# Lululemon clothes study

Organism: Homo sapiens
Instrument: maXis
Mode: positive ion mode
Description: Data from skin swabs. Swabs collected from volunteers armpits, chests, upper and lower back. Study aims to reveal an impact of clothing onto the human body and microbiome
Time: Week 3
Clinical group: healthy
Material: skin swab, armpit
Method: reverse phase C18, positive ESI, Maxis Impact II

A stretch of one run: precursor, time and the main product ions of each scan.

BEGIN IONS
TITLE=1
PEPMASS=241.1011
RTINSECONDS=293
113.081 14
117.048 13
163.070 10
164.079 15
205.195 10
207.131 15
222.083 18
225.070 6
225.189 16
241.104 100
END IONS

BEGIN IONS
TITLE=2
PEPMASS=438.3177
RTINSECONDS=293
85.027 15
86.036 8
99.082 13
121.098 9
145.098 9
161.128 8
163.111 16
192.084 9
227.115 8
259.219 10
277.213 12
305.213 8
436.303 11
438.321 100
END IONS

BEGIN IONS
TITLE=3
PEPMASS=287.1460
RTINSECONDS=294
97.113 10
111.084 7
113.059 100
113.112 9
144.114 8
164.076 9
187.104 8
218.053 9
241.235 9
251.181 10
254.252 7
271.193 6
271.225 6
285.289 11
END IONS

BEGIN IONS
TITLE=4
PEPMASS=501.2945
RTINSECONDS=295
93.067 13
99.044 13
116.017 18
163.146 18
175.070 13
189.084 13
205.160 13
271.212 13
305.243 37
306.247 26
380.256 17
439.680 14
483.284 18
501.295 100
END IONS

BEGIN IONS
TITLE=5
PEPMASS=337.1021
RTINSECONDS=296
83.079 22
143.107 27
148.998 22
169.010 20
173.073 28
262.136 24
263.159 22
266.143 22
267.132 24
304.170 25
317.146 20
319.156 20
319.185 19
337.105 100
END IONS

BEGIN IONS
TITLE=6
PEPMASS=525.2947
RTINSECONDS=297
93.070 11
119.084 13
162.023 13
187.147 9
189.155 10
215.144 12
223.154 7
287.190 8
311.044 8
404.256 8
507.293 8
508.271 8
509.273 8
525.302 100
END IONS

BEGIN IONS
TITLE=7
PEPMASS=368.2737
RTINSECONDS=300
103.053 65
107.080 67
144.085 72
155.103 91
189.158 67
195.109 65
201.110 74
238.072 87
253.097 67
281.133 72
313.257 72
329.275 98
366.263 100
366.316 70
END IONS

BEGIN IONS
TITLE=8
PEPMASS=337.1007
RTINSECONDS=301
93.064 18
136.049 18
138.050 23
155.068 18
183.080 23
263.159 18
281.087 18
283.047 20
287.122 20
301.176 19
317.181 21
318.175 23
335.220 34
337.104 100
END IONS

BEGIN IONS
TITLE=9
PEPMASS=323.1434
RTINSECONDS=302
145.106 11
153.093 9
189.166 11
193.169 14
223.096 9
223.134 10
229.133 10
252.147 11
261.144 9
296.124 12
304.257 10
313.102 10
314.135 13
323.147 100
END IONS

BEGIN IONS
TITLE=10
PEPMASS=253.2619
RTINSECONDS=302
132.833 5
145.098 14
149.130 13
168.082 14
211.096 5
219.213 9
230.035 5
235.131 8
235.174 15
236.057 9
237.111 9
253.262 100
END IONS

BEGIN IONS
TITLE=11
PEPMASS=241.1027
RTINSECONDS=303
93.060 17
113.095 18
136.042 16
163.075 15
164.870 4
184.057 14
213.106 17
217.010 17
225.045 15
225.150 22
241.105 100
END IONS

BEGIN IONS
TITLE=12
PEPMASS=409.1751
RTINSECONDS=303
104.027 20
107.084 20
118.042 100
141.089 23
180.072 20
234.127 22
259.085 17
265.088 19
275.056 18
284.144 18
306.158 41
307.161 17
407.247 19
409.181 56
END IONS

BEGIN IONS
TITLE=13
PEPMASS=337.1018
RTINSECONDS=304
125.095 20
127.080 23
157.111 23
166.056 29
174.991 20
195.064 17
243.181 22
277.144 20
279.140 21
279.217 27
300.199 18
335.185 24
335.219 44
337.104 100
END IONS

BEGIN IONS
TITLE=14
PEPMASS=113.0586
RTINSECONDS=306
101.059 10
113.059 100
END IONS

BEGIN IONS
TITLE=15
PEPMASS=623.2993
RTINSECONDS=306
104.099 9
145.101 10
209.077 16
337.256 9
393.985 9
435.203 18
436.183 9
437.215 11
438.218 9
439.171 9
451.222 9
453.194 9
585.318 9
623.304 100
END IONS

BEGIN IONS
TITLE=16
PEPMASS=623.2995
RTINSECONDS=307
168.059 15
189.119 13
192.968 19
295.214 13
307.154 18
313.659 14
381.235 16
437.206 17
506.277 21
533.212 15
587.339 14
599.272 14
621.394 14
623.299 100
END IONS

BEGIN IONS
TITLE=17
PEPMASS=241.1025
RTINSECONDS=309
87.934 9
97.064 10
113.060 23
123.078 10
137.057 9
141.099 11
223.134 13
224.037 9
224.171 9
225.144 11
227.751 12
233.062 13
235.088 11
241.104 100
END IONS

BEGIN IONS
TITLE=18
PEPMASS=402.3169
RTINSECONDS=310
107.080 16
124.090 16
133.104 19
145.050 21
171.098 19
173.133 20
207.951 19
211.099 19
245.064 17
271.251 22
281.157 18
325.251 39
374.194 31
402.321 100
END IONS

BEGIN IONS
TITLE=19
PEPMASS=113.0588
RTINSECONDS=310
113.060 100
113.195 8
113.517 17
END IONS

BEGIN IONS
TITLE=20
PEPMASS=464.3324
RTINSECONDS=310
85.067 17
95.084 16
123.041 16
139.076 16
141.122 20
147.118 16
169.121 18
239.099 16
349.182 18
362.139 17
427.324 17
449.409 19
454.260 16
464.339 100
END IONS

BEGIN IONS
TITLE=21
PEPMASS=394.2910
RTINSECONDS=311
125.110 21
135.114 17
173.130 19
189.108 18
191.176 40
213.152 18
227.126 20
264.080 19
311.169 18
342.928 18
357.240 18
373.197 17
391.127 20
394.296 100
END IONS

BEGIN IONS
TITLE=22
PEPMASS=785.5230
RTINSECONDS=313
268.262 100
269.265 19
270.267 3
370.293 20
371.325 60
372.328 19
END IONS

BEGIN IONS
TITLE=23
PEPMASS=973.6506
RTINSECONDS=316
165.096 18
255.122 20
265.127 27
268.260 100
371.329 66
372.324 22
381.200 18
393.318 38
409.266 18
619.381 20
686.693 27
714.731 22
827.406 18
971.408 18
END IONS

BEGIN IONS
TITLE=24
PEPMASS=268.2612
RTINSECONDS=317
95.085 10
117.067 13
123.078 7
149.135 10
150.092 9
155.110 11
157.103 8
159.117 9
177.131 10
192.976 10
237.102 8
247.969 10
260.131 10
268.263 100
END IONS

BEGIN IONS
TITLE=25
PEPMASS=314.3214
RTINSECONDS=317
81.058 4
100.073 3
103.127 4
149.061 8
165.103 4
165.128 3
183.137 3
213.149 5
268.263 100
269.265 18
270.264 4
279.317 4
293.154 4
295.222 5
END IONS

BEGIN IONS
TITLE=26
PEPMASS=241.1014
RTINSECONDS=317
112.085 20
163.080 36
163.113 15
164.076 14
167.105 23
205.083 17
205.115 16
223.152 13
241.103 100
END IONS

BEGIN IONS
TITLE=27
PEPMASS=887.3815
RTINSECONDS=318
167.074 4
217.101 4
245.079 4
245.148 5
379.227 4
468.142 4
473.912 4
525.216 4
552.344 4
654.336 5
767.346 5
841.378 4
885.633 4
887.386 100
END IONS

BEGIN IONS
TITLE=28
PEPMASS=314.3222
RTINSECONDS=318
90.965 4
119.086 4
123.122 4
125.095 4
149.058 13
150.067 6
268.263 100
269.266 29
270.258 5
277.221 5
279.229 5
281.170 5
295.227 12
314.323 32
END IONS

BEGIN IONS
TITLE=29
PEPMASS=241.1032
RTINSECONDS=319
99.081 11
101.059 16
143.107 14
163.082 17
185.145 5
207.147 27
241.102 100
END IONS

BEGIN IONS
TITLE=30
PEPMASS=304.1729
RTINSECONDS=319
109.061 9
112.934 10
113.060 100
114.074 11
115.067 11
165.169 9
183.036 9
221.225 9
226.142 8
263.090 11
268.229 9
282.146 9
287.144 21
302.313 9
END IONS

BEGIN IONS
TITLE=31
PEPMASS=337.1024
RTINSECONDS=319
167.102 13
194.155 12
224.143 13
251.098 16
267.085 12
288.135 14
290.177 17
292.216 12
305.177 11
309.040 12
327.974 16
335.176 11
335.215 31
337.100 100
END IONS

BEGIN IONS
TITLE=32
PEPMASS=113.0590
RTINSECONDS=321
113.059 100
113.089 10
END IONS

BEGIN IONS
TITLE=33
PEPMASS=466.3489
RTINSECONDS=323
85.029 20
121.100 28
159.099 22
215.122 24
225.120 28
262.162 32
271.157 27
307.129 24
311.184 24
334.099 27
378.208 20
436.309 22
447.265 24
466.355 100
END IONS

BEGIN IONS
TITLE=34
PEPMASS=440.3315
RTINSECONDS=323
95.059 100
111.044 65
125.104 67
135.117 74
145.048 84
150.060 67
213.109 65
217.195 77
285.155 72
334.099 98
338.144 65
403.213 65
425.121 65
425.262 65
END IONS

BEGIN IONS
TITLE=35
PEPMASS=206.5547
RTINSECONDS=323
105.015 24
105.033 100
149.096 17
160.987 25
163.108 28
179.003 50
180.005 24
189.147 25
195.050 68
195.145 22
195.198 22
197.012 39
198.013 26
END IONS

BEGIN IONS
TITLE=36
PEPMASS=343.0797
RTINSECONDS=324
91.056 11
105.032 68
149.059 100
150.061 10
194.968 10
239.002 11
240.232 15
264.964 10
265.009 21
267.018 22
272.926 11
283.022 30
285.027 42
308.288 11
END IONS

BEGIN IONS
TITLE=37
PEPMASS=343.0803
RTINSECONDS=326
95.086 28
105.033 71
107.084 15
125.090 17
149.059 100
150.066 21
163.076 36
265.005 16
267.014 18
268.025 19
283.029 29
285.027 44
289.025 18
325.262 20
END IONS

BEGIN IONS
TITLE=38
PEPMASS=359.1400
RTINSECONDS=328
99.125 24
105.032 23
136.917 42
149.063 20
164.076 22
165.090 23
191.102 18
201.178 21
203.112 20
227.132 23
340.228 26
341.135 100
342.131 27
353.655 20
END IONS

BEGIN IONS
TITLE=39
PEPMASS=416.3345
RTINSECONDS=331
85.035 15
109.103 12
113.053 11
133.065 16
145.050 15
227.134 13
229.136 11
268.122 12
281.133 17
287.072 12
339.244 13
381.215 15
388.250 13
416.334 100
END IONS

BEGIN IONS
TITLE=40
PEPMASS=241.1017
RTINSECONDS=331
97.026 18
97.070 17
113.061 21
125.095 14
139.111 18
197.187 22
205.186 15
241.104 100
END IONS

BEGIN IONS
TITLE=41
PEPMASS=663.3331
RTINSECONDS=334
111.080 8
141.013 8
159.137 9
179.143 9
249.110 14
294.215 9
327.273 8
328.235 8
407.169 8
475.232 17
475.426 9
477.269 9
661.432 11
663.339 100
END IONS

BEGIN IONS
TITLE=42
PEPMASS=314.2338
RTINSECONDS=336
91.054 37
99.079 32
105.034 51
123.100 37
141.128 30
149.060 100
185.131 30
193.139 32
203.177 29
239.161 33
269.255 33
277.722 28
295.220 30
299.261 53
END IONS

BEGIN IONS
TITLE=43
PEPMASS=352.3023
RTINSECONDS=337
85.099 20
93.070 31
101.062 22
133.092 25
149.135 23
195.124 53
211.148 24
219.060 20
247.013 19
310.177 22
311.184 20
335.210 23
335.280 100
336.284 36
END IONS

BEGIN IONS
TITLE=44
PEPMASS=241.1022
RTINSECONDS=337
101.060 44
105.068 31
119.079 30
149.054 39
179.106 29
197.195 38
205.196 31
227.190 35
241.103 100
END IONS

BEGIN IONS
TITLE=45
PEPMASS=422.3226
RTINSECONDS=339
89.062 8
133.971 7
138.136 8
173.096 8
183.104 8
215.049 9
231.949 8
233.239 9
247.128 8
320.292 50
321.295 7
339.111 7
403.292 7
422.326 100
END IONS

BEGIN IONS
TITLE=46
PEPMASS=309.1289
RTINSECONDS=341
88.874 6
89.060 12
90.059 4
95.083 4
133.085 4
135.080 4
141.168 7
151.097 42
203.205 5
229.213 7
291.253 40
292.252 22
293.212 13
309.130 100
END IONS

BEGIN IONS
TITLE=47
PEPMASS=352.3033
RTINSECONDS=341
89.058 14
107.068 9
151.095 8
159.119 8
162.133 8
175.133 7
189.073 9
195.126 25
317.263 8
329.132 8
335.200 8
335.276 100
336.281 12
352.305 8
END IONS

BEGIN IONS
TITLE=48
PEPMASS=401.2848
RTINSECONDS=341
84.088 3
85.030 3
107.084 5
213.088 3
219.207 4
221.229 4
241.123 3
245.120 3
267.249 3
291.203 3
397.999 3
399.328 21
399.379 4
401.287 100
END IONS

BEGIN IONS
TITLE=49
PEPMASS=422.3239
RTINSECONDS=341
85.029 18
97.064 16
119.070 16
133.085 14
156.077 14
211.156 14
223.161 14
258.201 14
295.155 15
320.304 14
388.309 15
399.212 16
400.121 16
422.329 100
END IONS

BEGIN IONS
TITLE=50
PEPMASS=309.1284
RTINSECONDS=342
89.053 3
117.086 2
133.087 5
141.158 2
141.173 4
142.933 3
151.098 10
152.104 3
164.105 2
165.111 2
192.137 4
291.252 28
292.255 4
309.130 100
END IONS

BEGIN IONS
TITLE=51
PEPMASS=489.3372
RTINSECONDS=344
121.102 12
151.111 11
179.100 15
191.035 13
192.066 13
239.160 11
266.126 11
329.213 17
342.232 12
355.278 13
361.298 10
455.240 12
487.339 12
489.338 100
END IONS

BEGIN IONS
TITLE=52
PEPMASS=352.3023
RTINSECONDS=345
95.098 11
102.053 11
133.084 12
177.109 18
195.121 26
195.145 9
196.125 9
235.048 11
255.154 8
273.203 9
282.159 10
313.192 18
335.279 100
336.286 26
END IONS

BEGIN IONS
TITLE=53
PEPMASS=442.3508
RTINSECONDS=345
89.056 33
99.089 27
127.109 23
173.114 24
177.100 31
195.172 25
216.998 27
239.129 23
243.209 29
401.315 25
403.232 29
423.333 51
425.345 25
442.350 100
END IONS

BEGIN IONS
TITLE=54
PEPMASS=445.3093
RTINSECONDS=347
109.105 18
143.104 22
181.115 15
196.128 18
201.166 17
205.991 16
219.216 18
237.022 19
273.256 16
328.271 18
412.272 18
428.333 16
429.314 16
445.311 100
END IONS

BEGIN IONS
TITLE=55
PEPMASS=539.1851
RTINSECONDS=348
193.123 6
211.139 6
241.142 5
253.119 5
262.087 4
277.134 5
283.140 4
319.152 5
337.115 4
433.255 4
459.358 5
537.254 4
537.334 5
539.187 100
END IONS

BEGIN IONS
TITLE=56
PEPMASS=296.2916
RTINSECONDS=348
97.101 14
151.111 12
192.182 15
193.188 14
217.203 11
245.219 12
273.091 15
275.062 12
277.131 12
277.210 12
279.223 12
289.252 13
294.214 12
296.292 100
END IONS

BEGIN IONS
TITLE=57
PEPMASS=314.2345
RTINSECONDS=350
102.885 26
106.052 15
125.130 15
149.059 39
150.062 15
155.063 16
173.094 17
189.114 17
225.242 16
239.170 17
268.264 25
270.170 21
279.227 17
314.237 100
END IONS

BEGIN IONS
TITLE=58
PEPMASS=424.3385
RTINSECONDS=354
85.033 5
95.088 11
109.103 5
116.077 5
144.099 11
177.019 6
193.014 6
209.192 5
255.156 6
263.213 5
281.176 5
294.142 5
405.161 5
424.340 100
END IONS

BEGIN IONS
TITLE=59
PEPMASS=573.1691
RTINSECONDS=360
147.089 3
150.051 2
173.163 4
209.110 3
233.077 8
235.083 3
242.288 3
261.192 3
321.170 3
329.197 2
381.099 9
403.186 2
450.788 3
573.174 100
END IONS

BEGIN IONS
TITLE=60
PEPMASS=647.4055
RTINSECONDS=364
121.105 18
145.060 18
162.018 10
173.061 19
179.046 11
187.148 14
189.164 13
205.155 15
213.158 11
365.138 20
433.345 13
485.332 16
645.377 15
647.411 100
END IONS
